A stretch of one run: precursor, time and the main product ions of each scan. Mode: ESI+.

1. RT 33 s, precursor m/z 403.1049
119.0485 (8), 152.1035 (2), 165.0010 (3), 209.2065 (4), 219.0237 (2), 221.0353 (100), 224.1111 (3), 283.1150 (8), 299.0624 (6), 299.1042 (3), 306.0424 (15), 342.0640 (3), 358.9945 (7), 361.0797 (4), 385.2032 (5), 403.1049 (43)

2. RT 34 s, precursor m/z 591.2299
409.1627 (4), 425.1354 (100), 427.1388 (2), 447.1429 (9), 531.2354 (11), 591.2297 (17)

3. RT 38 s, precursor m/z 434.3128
59.0626 (7), 107.0845 (3), 119.0851 (38), 120.0888 (25), 121.0912 (7), 135.0799 (16), 136.0833 (11), 137.0862 (3), 281.1345 (2), 282.1404 (5), 283.1444 (7), 416.2168 (3), 417.2174 (100), 434.3120 (45)

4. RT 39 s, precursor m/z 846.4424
119.0851 (11), 135.0799 (3), 281.1381 (7), 415.2104 (100), 432.2370 (44), 846.4407 (17)

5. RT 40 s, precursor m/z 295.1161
81.0351 (5), 95.0821 (4), 105.0692 (11), 116.9663 (52), 133.0634 (68), 134.9725 (4), 136.9365 (2), 137.0893 (8), 149.0242 (9), 149.9219 (4), 162.1016 (7), 195.0350 (86), 221.1103 (5), 237.0835 (100), 249.2230 (6), 277.1124 (3)

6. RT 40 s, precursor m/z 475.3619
59.0621 (100), 60.0649 (20), 100.1131 (3), 119.0856 (4), 376.2569 (51), 458.2247 (4), 475.3617 (55)

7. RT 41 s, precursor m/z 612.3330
181.1023 (8), 195.0365 (26), 196.0392 (9), 197.0596 (4), 198.1271 (100), 198.1548 (2), 225.1909 (3), 226.1980 (3), 237.0846 (7), 282.0504 (5), 453.1803 (11), 454.1738 (11), 552.1222 (8), 552.1439 (39), 556.0970 (3), 612.3267 (59)

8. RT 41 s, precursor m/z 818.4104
119.0856 (13), 135.0797 (3), 281.1393 (5), 387.1809 (29), 404.2066 (15), 415.2121 (100), 432.2388 (46), 818.4113 (21)

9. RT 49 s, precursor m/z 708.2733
119.0846 (19), 129.0667 (2), 135.0788 (3), 160.9717 (7), 195.0350 (13), 275.0364 (3), 276.0511 (2), 277.0361 (59), 281.1406 (5), 294.0615 (8), 295.1134 (4), 397.2010 (4), 415.2092 (98), 432.2378 (24), 437.1817 (4), 438.1938 (4), 453.1510 (2), 514.3159 (17), 609.2397 (10), 646.1671 (2), 648.1966 (4), 708.2660 (100)

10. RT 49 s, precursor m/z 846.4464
119.0856 (9), 135.0802 (2), 281.1379 (5), 415.2113 (100), 432.2379 (25), 846.4402 (10)

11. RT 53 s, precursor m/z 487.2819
59.0631 (22), 73.0772 (2), 100.1122 (1), 232.9818 (1), 427.0168 (4), 427.1339 (2), 445.0185 (2), 452.3611 (1), 469.3329 (2), 470.3618 (1), 485.6555 (1), 487.2810 (100)

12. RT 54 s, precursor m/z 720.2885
158.9761 (10), 275.0384 (70), 306.0817 (100), 306.2531 (5), 616.1685 (3), 720.2854 (74)

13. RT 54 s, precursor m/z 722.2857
129.0723 (2), 160.9731 (8), 275.0381 (6), 276.0420 (5), 277.0370 (65), 306.0834 (5), 307.0818 (9), 308.0787 (100), 308.2462 (2), 415.2169 (3), 437.2002 (3), 722.2780 (61)

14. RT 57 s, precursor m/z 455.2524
59.0626 (26), 133.0826 (1), 272.9844 (1), 275.1626 (1), 334.9176 (1), 374.3029 (2), 374.9981 (1), 384.2843 (2), 394.9972 (1), 397.3259 (1), 420.3153 (1), 437.3063 (1), 437.3506 (2), 438.3443 (3), 453.7087 (2), 455.2536 (100)

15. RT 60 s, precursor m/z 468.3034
86.0985 (2), 89.0605 (2), 125.0005 (4), 133.0872 (3), 184.0736 (83), 239.1504 (3), 283.1751 (9), 387.3239 (3), 405.3358 (2), 415.3185 (4), 432.3545 (3), 433.3320 (4), 450.2985 (5), 450.3596 (2), 451.3615 (10), 468.3083 (100)

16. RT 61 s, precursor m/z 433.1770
91.0539 (4), 107.0861 (3), 115.0573 (3), 119.0856 (49), 120.0877 (26), 135.0798 (23), 136.0838 (16), 148.0668 (4), 195.0412 (3), 260.1019 (2), 281.1411 (11), 282.1331 (15), 388.1835 (4), 392.1621 (3), 392.1831 (4), 416.2152 (100), 433.1797 (16)

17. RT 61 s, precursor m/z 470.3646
89.0611 (8), 104.1066 (6), 119.0886 (5), 133.0815 (12), 184.0683 (13), 185.0782 (12), 186.0798 (16), 230.2438 (4), 323.2216 (3), 327.2150 (18), 375.3260 (3), 389.3423 (39), 399.3215 (3), 407.3487 (17), 417.3430 (29), 435.3384 (13), 453.3502 (44), 470.3714 (100)

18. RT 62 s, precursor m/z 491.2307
59.0620 (18), 104.1073 (1), 325.0034 (3), 387.1933 (3), 431.1645 (2), 432.2093 (3), 491.2326 (100)

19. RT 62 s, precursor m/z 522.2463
105.0702 (16), 119.0499 (10), 129.0541 (8), 265.1053 (17), 337.0270 (15), 383.1465 (5), 385.1610 (15), 393.0837 (49), 399.1353 (7), 449.1432 (100), 461.2055 (3), 466.1744 (3), 505.2059 (10), 505.2244 (62), 505.2516 (3), 522.2419 (34)

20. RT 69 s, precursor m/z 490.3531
85.0306 (3), 104.1090 (5), 146.9824 (2), 285.2464 (1), 307.2225 (2), 428.0302 (2), 431.2086 (6), 431.2263 (19), 473.3290 (1), 490.3546 (100)

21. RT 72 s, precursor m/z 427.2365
59.0626 (46), 158.9324 (8), 344.9946 (3), 427.2308 (100)

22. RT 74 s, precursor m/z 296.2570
116.9707 (2), 121.0288 (4), 149.0227 (100), 195.0336 (3), 205.0874 (12), 261.2253 (2), 279.1576 (18), 296.2560 (34)

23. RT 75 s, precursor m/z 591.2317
59.0625 (5), 116.9671 (7), 134.9794 (2), 146.9812 (3), 195.0357 (100), 385.2874 (3), 397.2841 (6), 408.2536 (2), 448.9771 (2), 531.2424 (3), 531.3254 (3), 532.2531 (31), 533.3508 (3)

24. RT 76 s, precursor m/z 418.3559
121.0923 (3), 131.0831 (1), 200.1477 (2), 291.2560 (6), 291.2693 (11), 355.2966 (7), 373.2944 (22), 382.3239 (11), 383.3136 (28), 400.3294 (16), 401.2167 (12), 401.2478 (15), 418.3516 (100)

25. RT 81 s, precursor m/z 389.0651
116.9691 (25), 134.9807 (4), 195.0354 (100), 371.0526 (20)

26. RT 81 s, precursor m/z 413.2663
59.0626 (3), 148.8888 (4), 195.0419 (8), 232.9523 (4), 232.9818 (31), 233.9960 (2), 250.9937 (10), 269.0015 (1), 277.2171 (2), 293.0024 (32), 293.0246 (2), 311.0050 (5), 311.0252 (3), 353.0302 (2), 353.0446 (8), 360.2871 (6), 378.3146 (2), 395.3039 (5), 396.3434 (10), 413.2620 (100)

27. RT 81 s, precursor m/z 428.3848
59.0627 (42), 133.0986 (3), 263.1305 (13), 277.1438 (16), 277.1537 (5), 325.3273 (5), 410.3480 (3), 411.2161 (25), 428.3871 (100)

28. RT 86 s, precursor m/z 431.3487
59.0626 (73), 116.9666 (4), 195.0369 (10), 237.0830 (12), 374.2316 (2), 413.2962 (2), 431.3478 (100)

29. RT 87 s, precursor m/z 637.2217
59.0629 (8), 89.0567 (1), 184.0723 (3), 247.2029 (1), 248.2048 (3), 361.2103 (2), 494.2820 (2), 520.3448 (2), 577.3649 (2), 619.0155 (1), 620.4475 (14), 637.2213 (100)

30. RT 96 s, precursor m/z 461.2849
59.0623 (49), 431.7744 (12), 444.3266 (6), 444.3395 (34), 461.2813 (100)

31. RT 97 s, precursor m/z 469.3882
59.0622 (4), 85.0250 (4), 109.0986 (4), 135.1193 (4), 151.1084 (9), 153.1258 (4), 163.1522 (5), 175.1475 (4), 184.0679 (3), 189.1644 (5), 235.1678 (5), 275.2722 (10), 283.1612 (7), 291.2323 (20), 349.1582 (6), 349.3449 (7), 367.1829 (5), 367.3587 (18), 391.3624 (15), 397.3474 (24), 405.3789 (9), 409.1984 (9), 415.3618 (77), 416.3223 (5), 433.3646 (79), 451.3769 (20), 452.3610 (5), 469.3880 (100)

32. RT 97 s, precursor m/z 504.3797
81.0704 (2), 89.0616 (3), 91.0737 (2), 121.0649 (5), 133.0867 (3), 133.1077 (1), 134.0844 (3), 135.0903 (2), 166.0930 (3), 177.1124 (2), 178.1198 (3), 247.2044 (3), 248.2107 (3), 273.1600 (1), 292.2416 (7), 293.2291 (6), 317.1849 (1), 360.2174 (8), 361.2134 (19), 363.2906 (37), 445.2276 (1), 486.3028 (12), 487.3477 (50), 487.3868 (3), 487.4055 (3), 504.3809 (100)

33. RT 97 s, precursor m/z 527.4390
59.0625 (15), 104.1094 (11), 133.0829 (9), 178.1174 (6), 184.0774 (3), 319.1876 (4), 327.2011 (18), 328.2073 (12), 468.2771 (3), 483.1656 (12), 491.3106 (3), 510.3225 (11), 510.4150 (7), 527.4359 (100)

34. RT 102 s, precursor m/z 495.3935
59.0644 (15), 184.0717 (90), 229.0055 (24), 230.0029 (6), 301.2840 (28), 313.2758 (14), 374.9262 (15), 375.1833 (100), 435.1833 (50), 436.1937 (25), 477.3953 (17), 478.2020 (26), 478.2282 (35), 478.3289 (48)

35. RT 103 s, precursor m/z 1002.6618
104.1069 (1), 184.0719 (2), 459.2472 (2), 478.3197 (5), 496.3418 (18), 518.3173 (12), 674.2508 (2), 991.6839 (45), 992.6307 (2), 1002.6605 (100)

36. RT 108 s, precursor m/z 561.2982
59.0628 (11), 89.0606 (1), 104.1059 (1), 133.0856 (1), 177.1125 (1), 305.2515 (1), 306.2511 (1), 322.2057 (1), 403.2453 (1), 404.2413 (1), 464.4105 (1), 501.1808 (1), 501.2348 (1), 502.1987 (1), 502.2435 (5), 505.2855 (1), 518.3129 (1), 518.3419 (1), 519.3347 (2), 543.3810 (1), 544.3995 (6), 559.6179 (1), 561.2987 (100)

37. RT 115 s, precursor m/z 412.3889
59.0623 (68), 100.1121 (7), 217.0177 (37), 218.0196 (28), 232.9718 (3), 232.9825 (2), 250.9962 (6), 292.0201 (5), 293.0029 (23), 352.0527 (7), 395.3835 (2), 412.3915 (100)

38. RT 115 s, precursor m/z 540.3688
104.1056 (5), 124.9998 (3), 133.0889 (6), 177.1117 (5), 184.0736 (12), 195.0358 (2), 221.1390 (1), 327.2014 (27), 437.1977 (8), 469.4072 (8), 487.4188 (2), 505.4196 (12), 505.4446 (4), 522.3555 (6), 522.3884 (1), 523.4057 (3), 540.3685 (100)

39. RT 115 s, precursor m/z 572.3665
86.1007 (1), 90.0621 (1), 104.1075 (4), 133.0884 (1), 184.0715 (14), 185.1617 (1), 232.9836 (3), 258.1177 (1), 319.1960 (1), 371.2391 (2), 373.2466 (2), 485.2566 (3), 512.3429 (1), 513.2236 (16), 513.2794 (1), 514.2169 (4), 554.3660 (6), 570.5143 (1), 572.3705 (100)

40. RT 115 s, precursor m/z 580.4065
104.1068 (3), 184.0734 (14), 504.3458 (6), 522.3542 (100), 580.4075 (13)

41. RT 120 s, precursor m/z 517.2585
91.0528 (4), 105.0650 (3), 105.0722 (2), 119.0837 (51), 133.0622 (13), 152.8788 (2), 236.9768 (8), 254.9893 (5), 397.1932 (17), 413.1365 (6), 458.2969 (3), 517.2555 (100)

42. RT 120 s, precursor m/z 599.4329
319.1954 (100), 337.2062 (13), 599.4359 (70)

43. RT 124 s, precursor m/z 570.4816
89.0608 (13), 133.0860 (24), 177.1121 (15), 221.1376 (4), 265.1663 (2), 283.1747 (3), 327.2021 (5), 371.2279 (100), 376.3186 (4), 511.2785 (4), 512.3621 (6), 553.4284 (17)

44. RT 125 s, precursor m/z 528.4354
89.0610 (4), 90.0644 (1), 91.0641 (1), 133.0864 (7), 134.0892 (3), 135.0912 (2), 177.1113 (3), 178.1149 (1), 179.1162 (1), 184.0732 (1), 221.1416 (1), 222.1456 (1), 223.1480 (1), 239.1457 (1), 240.1482 (1), 283.1807 (1), 284.1756 (1), 285.1880 (1), 327.2021 (11), 328.2064 (18), 329.2057 (21), 454.1194 (1), 455.1335 (2), 469.2885 (2), 511.1893 (3), 511.4135 (10), 526.7568 (1), 528.4356 (100)

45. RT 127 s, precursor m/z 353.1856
55.0590 (4), 57.0734 (3), 67.0565 (6), 71.0870 (4), 81.0673 (3), 83.0508 (13), 95.0840 (3), 123.1150 (2), 137.1328 (2), 147.0829 (3), 147.1165 (6), 148.8876 (3), 159.0214 (4), 159.1143 (2), 180.1424 (3), 232.9830 (15), 250.9868 (2), 293.0021 (13), 293.0168 (3), 297.1280 (5), 300.2758 (3), 301.2949 (3), 311.0169 (3), 318.2873 (6), 319.2961 (2), 335.3004 (3), 336.3005 (61), 353.1876 (100)

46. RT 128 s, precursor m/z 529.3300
59.0649 (1), 89.0607 (5), 104.1095 (11), 162.9491 (4), 178.1169 (3), 222.0184 (3), 327.2918 (4), 329.2073 (1), 329.2227 (3), 330.2127 (10), 456.1224 (4), 489.2253 (4), 492.2690 (9), 492.3389 (12), 492.3692 (3), 499.8035 (5), 512.2038 (3), 512.4099 (7), 529.3294 (100)

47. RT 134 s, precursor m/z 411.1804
59.0624 (37), 71.0878 (3), 105.0743 (3), 133.0639 (34), 149.0154 (4), 149.0259 (12), 217.0186 (100), 232.9754 (7), 277.1044 (9), 296.1812 (8), 304.7020 (8), 351.2180 (10), 375.3249 (4), 393.3400 (7), 394.2340 (18), 394.2533 (4), 411.1818 (72)

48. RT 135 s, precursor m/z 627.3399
59.0624 (10), 97.0759 (65), 217.0179 (9), 433.0096 (10), 465.2734 (7), 505.0990 (4), 627.3404 (100)

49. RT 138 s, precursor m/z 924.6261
195.1234 (27), 217.0214 (8), 377.3257 (65), 394.3553 (100), 411.0434 (13), 412.0498 (6), 531.2712 (4), 668.2844 (3), 864.4293 (3), 864.5704 (7)

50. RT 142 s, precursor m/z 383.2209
55.0583 (3), 57.0722 (6), 59.0631 (4), 67.0545 (4), 81.0734 (3), 83.0488 (9), 119.0856 (100), 129.0695 (2), 133.0642 (3), 135.0236 (4), 135.1146 (3), 143.0676 (3), 147.0812 (8), 147.1155 (13), 193.0414 (3), 211.0582 (12), 215.0814 (3), 227.0917 (4), 283.1468 (9), 295.1965 (2), 301.2117 (29), 323.1708 (9), 323.1861 (14), 323.2709 (8), 327.1144 (3), 327.1385 (8), 348.3028 (4), 365.3224 (6)

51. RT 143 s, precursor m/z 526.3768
86.0981 (1), 87.1001 (1), 89.0595 (2), 125.0013 (2), 133.0873 (3), 177.1131 (3), 184.0730 (33), 185.0757 (15), 186.0784 (12), 195.1227 (1), 221.1406 (1), 223.0503 (2), 239.1461 (1), 327.2007 (14), 449.2846 (1), 453.1217 (2), 508.3540 (5), 509.1847 (15), 509.4058 (4), 526.3760 (100)

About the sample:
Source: Homo sapiens
Method: positive mode QTOF
Material: fasted plasma
Clinical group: bipolar disorder (type I)
Title: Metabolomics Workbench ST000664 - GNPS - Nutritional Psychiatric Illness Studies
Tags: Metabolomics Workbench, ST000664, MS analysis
